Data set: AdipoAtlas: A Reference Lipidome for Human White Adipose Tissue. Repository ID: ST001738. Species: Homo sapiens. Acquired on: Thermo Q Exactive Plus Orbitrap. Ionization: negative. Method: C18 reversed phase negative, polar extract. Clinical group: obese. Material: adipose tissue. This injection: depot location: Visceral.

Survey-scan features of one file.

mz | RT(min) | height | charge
708.597 | 19.91 | 1.4e5 | -
160.976 | 19.91 | 1.3e5 | -
864.534 | 19.91 | 6.1e4 | 1
816.612 | 19.93 | 1.9e5 | -
911.646 | 19.93 | 1.0e5 | -
979.633 | 19.93 | 4.9e4 | 1
843.659 | 19.94 | 4.8e5 | -
707.593 | 19.94 | 3.7e5 | -
758.591 | 19.94 | 1.4e5 | -
693.613 | 19.94 | 1.0e5 | -
804.579 | 19.94 | 9.0e4 | 1
644.596 | 19.94 | 8.9e4 | -
845.665 | 19.94 | 6.8e4 | -
709.600 | 19.94 | 4.0e4 | -
160.976 | 19.95 | 1.4e5 | -
333.938 | 19.95 | 5.1e4 | -
912.650 | 19.95 | 5.6e4 | -
444.890 | 19.95 | 3.7e4 | -
734.630 | 19.96 | 3.6e4 | 1
817.615 | 19.97 | 1.0e5 | -
830.591 | 19.97 | 7.6e4 | -
844.662 | 19.98 | 2.6e5 | -
716.599 | 19.98 | 1.1e5 | 1
759.594 | 19.98 | 7.2e4 | -
884.599 | 19.98 | 4.5e4 | 1
160.976 | 20.01 | 1.4e5 | -
134.865 | 20.03 | 9.3e5 | -
628.543 | 20.04 | 1.7e5 | -
639.576 | 20.07 | 6.9e5 | -
629.547 | 20.08 | 6.7e4 | -
640.579 | 20.10 | 1.6e5 | 1
991.712 | 20.10 | 7.5e4 | -
1129.623 | 20.10 | 7.4e4 | -
630.540 | 20.10 | 5.5e4 | -
928.671 | 20.10 | 4.2e4 | -
1078.752 | 20.10 | 3.8e4 | -
993.649 | 20.11 | 3.6e5 | -
797.650 | 20.11 | 1.1e5 | -
818.627 | 20.11 | 1.0e5 | 1
1055.619 | 20.11 | 4.4e4 | 1
1123.606 | 20.11 | 3.9e4 | -
915.633 | 20.12 | 6.3e4 | 1
708.614 | 20.12 | 3.6e4 | 1
847.645 | 20.13 | 1.0e5 | 1
987.632 | 20.13 | 6.4e4 | 1
102.854 | 20.13 | 4.6e4 | -
983.620 | 20.13 | 4.4e4 | -
918.694 | 20.13 | 4.3e4 | 1
1197.611 | 20.13 | 3.9e4 | -
994.652 | 20.14 | 2.0e5 | -
1061.636 | 20.14 | 1.8e5 | -
990.708 | 20.14 | 1.1e5 | -
732.575 | 20.14 | 9.1e4 | 1
792.612 | 20.14 | 7.6e4 | 1
618.580 | 20.14 | 6.4e4 | 1
700.528 | 20.15 | 1.2e5 | 1
648.593 | 20.15 | 4.2e4 | -
654.559 | 20.16 | 4.1e5 | 1
854.672 | 20.16 | 2.3e5 | 1
750.543 | 20.16 | 1.8e5 | 1
968.710 | 20.16 | 1.1e5 | 1
1062.639 | 20.16 | 9.0e4 | -
995.655 | 20.16 | 6.8e4 | -
798.654 | 20.16 | 5.5e4 | -
690.585 | 20.16 | 5.4e4 | -
682.582 | 20.16 | 5.0e4 | -
1130.627 | 20.16 | 4.8e4 | 1
883.690 | 20.25 | 4.4e4 | -
134.865 | 20.27 | 9.6e5 | -
636.593 | 20.27 | 1.2e5 | 1
134.865 | 20.32 | 8.9e5 | -
710.630 | 20.32 | 9.1e4 | 1
115.021 | 20.32 | 8.1e4 | -
160.976 | 20.34 | 1.4e5 | -
1035.621 | 20.37 | 1.3e5 | 1
821.630 | 20.37 | 8.8e4 | -
772.637 | 20.37 | 4.6e4 | -
899.646 | 20.38 | 7.3e5 | 1
678.603 | 20.38 | 4.3e5 | 1
828.656 | 20.38 | 3.7e5 | -
967.633 | 20.38 | 2.8e5 | -
726.544 | 20.38 | 9.6e4 | 1
860.638 | 20.38 | 5.3e4 | 1
969.639 | 20.38 | 5.0e4 | -
889.617 | 20.38 | 5.0e4 | -
961.616 | 20.38 | 4.6e4 | -
944.710 | 20.38 | 4.4e4 | 1
692.620 | 20.38 | 4.1e4 | 1
135.010 | 20.39 | 7.5e4 | -
771.634 | 20.40 | 7.4e4 | -
829.660 | 20.41 | 1.9e5 | 1
968.637 | 20.41 | 1.6e5 | -
871.690 | 20.41 | 9.1e4 | 1
896.644 | 20.41 | 6.3e4 | -
680.610 | 20.41 | 5.4e4 | -
822.634 | 20.45 | 4.1e4 | -
1029.604 | 20.45 | 3.7e4 | -
704.619 | 20.46 | 1.8e5 | 1
640.588 | 20.46 | 5.3e4 | 1
239.059 | 20.50 | 4.5e4 | -
667.532 | 20.50 | 3.7e4 | -
313.078 | 20.52 | 3.6e4 | -
1103.608 | 20.52 | 7.0e4 | 1
1092.768 | 20.52 | 5.7e4 | 1
160.976 | 20.56 | 1.6e5 | -
652.588 | 20.60 | 4.9e5 | 1
642.559 | 20.60 | 8.6e4 | 1
744.554 | 20.60 | 7.9e4 | 1
668.592 | 20.60 | 5.6e4 | 1
1383.871 | 20.60 | 4.8e4 | 1
666.595 | 20.61 | 1.9e5 | -
693.614 | 20.61 | 5.6e4 | -
134.866 | 20.62 | 4.7e5 | -
860.694 | 20.62 | 8.1e4 | -
671.575 | 20.65 | 5.4e4 | -
704.600 | 20.65 | 4.0e4 | -
668.575 | 20.67 | 3.2e5 | 1
160.976 | 20.67 | 1.6e5 | -
746.591 | 20.67 | 3.8e4 | 1
695.594 | 20.68 | 1.0e5 | 1
711.558 | 20.73 | 7.4e4 | -
142.896 | 20.75 | 6.8e4 | -
248.900 | 20.76 | 3.7e4 | -
160.976 | 20.77 | 1.6e5 | -
372.901 | 20.78 | 5.5e4 | -
640.580 | 20.80 | 2.9e5 | 1
667.599 | 20.80 | 1.3e5 | 1
440.888 | 20.80 | 8.3e4 | -
624.593 | 20.80 | 7.8e4 | 1
160.976 | 20.82 | 1.6e5 | -
756.590 | 20.86 | 5.1e4 | 1
842.672 | 20.87 | 1.2e5 | 1
833.674 | 20.87 | 1.1e5 | 1
709.609 | 20.88 | 3.2e5 | 1
684.586 | 20.88 | 2.8e5 | 1
760.606 | 20.88 | 1.1e5 | 1
1180.792 | 20.88 | 1.1e5 | 1
718.616 | 20.88 | 1.1e5 | -
806.596 | 20.88 | 5.8e4 | 1
646.611 | 20.88 | 5.5e4 | 1
736.645 | 20.88 | 3.9e4 | -
719.619 | 20.91 | 4.3e4 | -
1049.636 | 20.97 | 6.6e4 | -
718.635 | 20.99 | 4.9e4 | 1
1117.624 | 20.99 | 4.5e4 | 1
913.662 | 21.00 | 2.5e5 | 1
981.649 | 21.00 | 1.1e5 | 1
1106.784 | 21.00 | 1.0e5 | 1
160.976 | 21.03 | 1.7e5 | -
1050.640 | 21.03 | 3.8e4 | -
1086.727 | 21.04 | 4.5e4 | 1
239.059 | 21.04 | 3.7e4 | -
1018.740 | 21.06 | 1.3e5 | 1
1047.758 | 21.06 | 3.8e4 | -
232.764 | 21.06 | 3.8e4 | -
658.571 | 21.09 | 1.8e5 | 1
684.598 | 21.09 | 1.0e5 | -
780.581 | 21.10 | 4.3e4 | 1
620.596 | 21.10 | 3.8e4 | -
356.924 | 21.10 | 3.8e4 | -
656.575 | 21.11 | 5.9e5 | 1
160.976 | 21.11 | 1.5e5 | -
734.591 | 21.11 | 5.9e4 | 1
690.640 | 21.11 | 3.7e4 | -
683.594 | 21.13 | 5.3e5 | -
706.635 | 21.15 | 1.4e5 | 1
728.559 | 21.16 | 5.9e4 | -
685.590 | 21.17 | 1.2e5 | -
718.615 | 21.17 | 9.7e4 | -
166.924 | 21.18 | 5.2e4 | -
452.862 | 21.18 | 3.8e4 | -
710.613 | 21.19 | 1.5e5 | -
786.842 | 21.23 | 5.6e4 | -
136.863 | 21.23 | 7.8e5 | -
310.931 | 21.23 | 5.7e5 | -
792.859 | 21.24 | 5.6e4 | -
230.766 | 21.24 | 3.9e4 | -
644.851 | 21.25 | 5.8e4 | -
232.914 | 21.26 | 9.2e4 | -
714.843 | 21.26 | 6.2e4 | -
216.937 | 21.26 | 4.4e4 | -
724.872 | 21.27 | 9.1e4 | 1
695.640 | 21.27 | 4.2e4 | -
146.961 | 21.28 | 2.3e5 | -
885.706 | 21.29 | 7.0e4 | -
694.636 | 21.29 | 4.9e4 | -
654.596 | 21.31 | 6.2e4 | -
160.976 | 21.32 | 1.8e5 | -
664.624 | 21.33 | 3.7e5 | 1
886.709 | 21.35 | 4.2e4 | -
160.976 | 21.36 | 1.7e5 | -
856.687 | 21.38 | 2.4e5 | 1
846.658 | 21.38 | 5.9e4 | -
924.675 | 21.39 | 5.2e4 | 1
1120.799 | 21.39 | 4.7e4 | 1
1063.652 | 21.42 | 1.2e5 | 1
927.678 | 21.42 | 4.9e5 | 1
996.668 | 21.42 | 1.3e5 | 1
1131.639 | 21.42 | 7.5e4 | 1
917.649 | 21.42 | 4.0e4 | -
